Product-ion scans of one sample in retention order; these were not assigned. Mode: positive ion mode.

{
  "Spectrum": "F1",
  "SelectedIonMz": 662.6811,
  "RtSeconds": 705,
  "mz": [336.1437,549.2610,449.2404,550.3031,337.1515,218.0805,354.1641,450.2945,467.2264,338.1332,236.1226,562.2659],
  "h": [100,100,35,24,18,12,10,5,5,4,3,2]
}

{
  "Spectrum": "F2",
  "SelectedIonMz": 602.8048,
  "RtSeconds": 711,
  "mz": [287.1035,303.1165,282.2656,288.1332,300.2909,248.1019,584.4064,304.1810,209.0639,547.4250,265.2780,255.0665,165.0433,585.3982],
  "h": [100,61,26,18,14,13,12,12,7,7,6,6,6,6]
}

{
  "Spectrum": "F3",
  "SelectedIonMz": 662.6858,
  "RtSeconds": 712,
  "mz": [336.1782,549.2246,643.2731,449.2213,550.2816,337.1405,450.2809,607.3650,644.1730,551.3036,617.0056,645.2571,543.3928,646.3508],
  "h": [100,87,30,29,28,16,16,15,14,13,12,12,10,9]
}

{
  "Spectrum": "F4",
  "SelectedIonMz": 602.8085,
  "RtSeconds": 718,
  "mz": [287.1408,303.1202,584.3436,282.3018,304.1477,585.1112,300.2451,252.2438,255.0772,201.1983,547.2322,288.0715,269.2025,583.3637],
  "h": [100,49,37,24,16,11,11,9,9,9,9,8,8,8]
}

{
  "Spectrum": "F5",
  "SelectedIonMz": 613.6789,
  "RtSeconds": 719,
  "mz": [325.0781,504.2231,327.1593,569.2379,531.1521,597.3586,571.1765,370.0377,449.2460,505.1035,463.0880,328.2277,537.2750,192.9283],
  "h": [100,56,39,21,18,16,13,13,13,12,11,10,10,10]
}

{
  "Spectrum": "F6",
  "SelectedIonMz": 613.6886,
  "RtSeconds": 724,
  "mz": [325.0853,326.1234,327.1428,504.1335,596.2822,595.1320,569.2604,594.3548,489.1169,531.0690,539.2844,597.2478,586.2747,370.1317],
  "h": [100,38,32,30,20,18,16,15,15,14,14,13,13,13]
}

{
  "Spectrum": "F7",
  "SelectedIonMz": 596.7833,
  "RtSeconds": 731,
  "mz": [578.3611,294.2899,493.3275,303.1031,287.1603,275.1105,579.3666,561.3674,494.3080,548.4530,288.1354,519.3794,295.1891,560.3269],
  "h": [100,72,62,48,33,27,26,26,22,15,13,12,12,10]
}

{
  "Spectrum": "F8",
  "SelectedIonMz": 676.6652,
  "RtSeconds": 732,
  "mz": [563.2789,336.1630,549.2704,350.1948,463.2310,564.2628,337.1445,449.2381,218.1089,550.2713,351.1595,354.1786,232.1207,464.2420],
  "h": [100,93,45,44,31,24,14,13,13,12,11,9,8,7]
}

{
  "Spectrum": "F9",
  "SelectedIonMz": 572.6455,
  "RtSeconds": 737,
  "mz": [517.2279,354.1534,518.2003,310.1429,450.1860,528.2828,355.1915,326.1413,424.1131,190.1248,519.2298,438.1228,298.1140,311.1072],
  "h": [100,74,36,25,18,18,12,9,9,9,8,8,7,7]
}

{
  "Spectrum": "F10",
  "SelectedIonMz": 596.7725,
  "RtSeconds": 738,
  "mz": [578.3491,493.3648,294.2517,303.1159,287.0985,275.1401,579.3260,561.4315,494.2932,577.1938,276.2643,580.2130,562.3496,560.3322],
  "h": [100,79,55,47,35,34,31,27,25,21,19,16,15,13]
}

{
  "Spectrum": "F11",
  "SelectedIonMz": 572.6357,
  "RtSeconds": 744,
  "mz": [517.2205,354.1401,518.1870,310.1733,355.1219,528.2303,450.1508,438.1356,241.1613,519.1879,326.1180,288.0958,327.1026,190.1045],
  "h": [100,88,40,38,20,17,13,13,13,9,9,8,8,7]
}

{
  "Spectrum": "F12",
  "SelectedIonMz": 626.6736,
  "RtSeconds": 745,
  "mz": [594.2332,317.1505,595.2284,318.1358,596.2130,262.0701,325.0757,551.2042,195.0713,607.2142],
  "h": [100,98,44,19,11,9,7,2,2,2]
}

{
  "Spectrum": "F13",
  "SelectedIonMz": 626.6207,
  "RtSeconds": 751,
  "mz": [317.1359,594.2177,325.0754,595.2141,318.1975,596.1703,262.0866,326.0714,341.1005,607.3124,606.5509,567.1577,608.2013,543.0292],
  "h": [100,87,83,38,21,13,12,11,9,6,5,4,4,3]
}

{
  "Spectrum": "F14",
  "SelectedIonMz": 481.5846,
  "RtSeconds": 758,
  "mz": [355.1996,453.3304,356.1589,463.2583,407.1647,462.1990,310.0853,406.2021,464.1073,357.2339,465.3545],
  "h": [100,44,24,8,6,6,5,4,2,2,2]
}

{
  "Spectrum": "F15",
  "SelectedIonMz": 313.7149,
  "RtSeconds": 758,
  "mz": [109.1334,123.0788,257.2539,239.2338,137.1001,125.0654,295.0992,173.2060,258.2133,238.8736,117.0312,151.1263,237.2876,101.0844],
  "h": [100,72,70,69,47,28,18,16,16,14,13,13,12,12]
}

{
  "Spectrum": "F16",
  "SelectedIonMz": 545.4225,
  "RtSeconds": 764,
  "mz": [369.1408,513.1929,177.0406,395.1079,339.0969,495.1389,365.1165,514.2152,370.1688,366.0774,366.9992,496.2340,150.0969,396.1051],
  "h": [100,97,84,63,56,51,50,41,39,36,25,23,22,21]
}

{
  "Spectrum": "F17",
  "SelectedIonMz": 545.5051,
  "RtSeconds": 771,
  "mz": [369.1484,395.1086,365.1427,495.2484,513.1421,527.2096,529.2463,514.1660,367.1365,355.0836,327.2418,396.1204,177.0717,287.1242],
  "h": [100,56,45,41,36,36,33,28,22,21,21,20,20,18]
}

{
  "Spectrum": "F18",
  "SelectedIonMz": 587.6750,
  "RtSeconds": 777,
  "mz": [327.1262,570.2764,568.3260,328.1160,325.1879,571.2482,411.2070,505.2373,545.2870,569.3751,555.2633,326.1432,300.2007,345.0753],
  "h": [100,33,24,22,19,18,14,11,9,9,8,8,6,6]
}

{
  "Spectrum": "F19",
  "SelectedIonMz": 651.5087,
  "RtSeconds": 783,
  "mz": [325.0976,357.1596,355.1033,317.1524,326.1521,619.3168,479.3098,356.1363,485.2299,620.1978,633.2483,318.1567,358.1386],
  "h": [100,38,32,31,19,8,8,7,5,5,4,4,4]
}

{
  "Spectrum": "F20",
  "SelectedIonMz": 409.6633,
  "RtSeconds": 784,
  "mz": [284.1661,285.1649,267.1287,391.2697,283.1472,209.1176,265.1094,365.2549,392.2580,307.1616,249.1634,351.2274,225.1616,223.0992],
  "h": [100,74,61,49,43,24,21,19,19,19,14,14,12,12]
}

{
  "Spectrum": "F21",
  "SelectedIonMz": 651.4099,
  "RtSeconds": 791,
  "mz": [325.1317,357.0803,355.1050,632.2837,317.1266,631.2988,326.0905,633.2952,619.2985,614.2744,485.1469,479.2888,356.1247,615.3105],
  "h": [100,46,38,34,34,30,17,17,11,11,11,10,9,9]
}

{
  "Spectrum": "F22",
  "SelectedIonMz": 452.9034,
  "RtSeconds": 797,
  "mz": [312.3512,313.3802,435.2911,310.3224,184.1722,172.1853,433.3049,314.2945,425.2989,436.3148,411.2354,339.1220],
  "h": [100,20,11,9,8,6,3,3,3,2,2,2]
}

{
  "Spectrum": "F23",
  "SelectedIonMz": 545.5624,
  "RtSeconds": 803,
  "mz": [513.2290,369.1719,495.1824,395.1522,365.0367,339.1634,177.1613,370.1312,514.2491,325.0753,367.1267,287.1324,341.1229,527.1354],
  "h": [100,90,70,65,61,55,30,27,26,26,23,20,19,18]
}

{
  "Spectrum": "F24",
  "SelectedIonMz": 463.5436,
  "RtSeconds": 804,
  "mz": [355.1801,356.1698,445.2788,446.3473,357.2484,447.2341,444.4129,417.0620,327.2204,426.2051,257.1407,457.5019,323.1467,427.1935],
  "h": [100,27,14,9,7,6,4,3,3,3,3,3,2,2]
}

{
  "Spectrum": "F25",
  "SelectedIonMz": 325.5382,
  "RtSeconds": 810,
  "mz": [186.1542,142.8969,242.8967,109.1126,281.3261,214.9594,281.0217,308.3673,307.0219,125.1469,104.9510,278.1157,255.1828,322.8974],
  "h": [100,42,19,16,15,15,15,14,13,12,12,10,10,10]
}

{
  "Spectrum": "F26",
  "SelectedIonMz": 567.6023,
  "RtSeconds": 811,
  "mz": [535.2181,551.3040,536.2494,349.0952,549.2742,351.1925,548.3170,537.1096,533.2858,550.3739,522.4304,325.0410,350.1426,531.5109],
  "h": [100,45,44,36,29,28,28,26,25,24,24,22,21,20]
}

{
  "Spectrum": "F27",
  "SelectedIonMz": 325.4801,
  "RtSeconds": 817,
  "mz": [307.1298,135.1467,301.8248,239.0591,305.2822,307.9591,263.1075,184.9848,266.0229,242.3031,154.8688,306.1794,282.1781,187.1703],
  "h": [100,55,52,40,39,38,37,36,34,32,27,26,25,22]
}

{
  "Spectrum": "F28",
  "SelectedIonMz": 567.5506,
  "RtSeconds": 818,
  "mz": [535.1979,325.3292,536.2419,549.2935,387.1831,548.3593,324.3195,287.1267,339.2028,550.3203,521.3831,525.2636,537.2742,551.2213],
  "h": [100,31,30,27,20,19,12,12,12,11,10,10,9,8]
}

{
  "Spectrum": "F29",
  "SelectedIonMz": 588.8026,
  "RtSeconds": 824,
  "mz": [282.2264,300.2660,570.3868,265.2406,283.2758,280.2982,301.3214,270.3156,330.1121,264.2852,263.2283,571.3654,298.1966,252.1890],
  "h": [100,88,33,21,21,19,19,16,14,13,10,8,8,8]
}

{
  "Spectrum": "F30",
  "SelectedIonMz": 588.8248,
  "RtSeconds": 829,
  "mz": [282.2831,300.2871,570.4425,265.2936,280.2255,330.1378,263.1785,529.4285,261.9852,298.2950,273.1091,571.4020,242.0853,270.1671],
  "h": [100,89,24,18,17,15,13,12,11,10,8,8,7,7]
}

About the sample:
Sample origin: Fungi
Acquired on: amaZon X
Preparation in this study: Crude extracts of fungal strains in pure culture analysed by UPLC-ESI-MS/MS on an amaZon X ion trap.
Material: crude extract of pure fungal culture
Method: UPLC-ESI-MS/MS, amaZon X
Setting: root endosphere isolate
Dataset: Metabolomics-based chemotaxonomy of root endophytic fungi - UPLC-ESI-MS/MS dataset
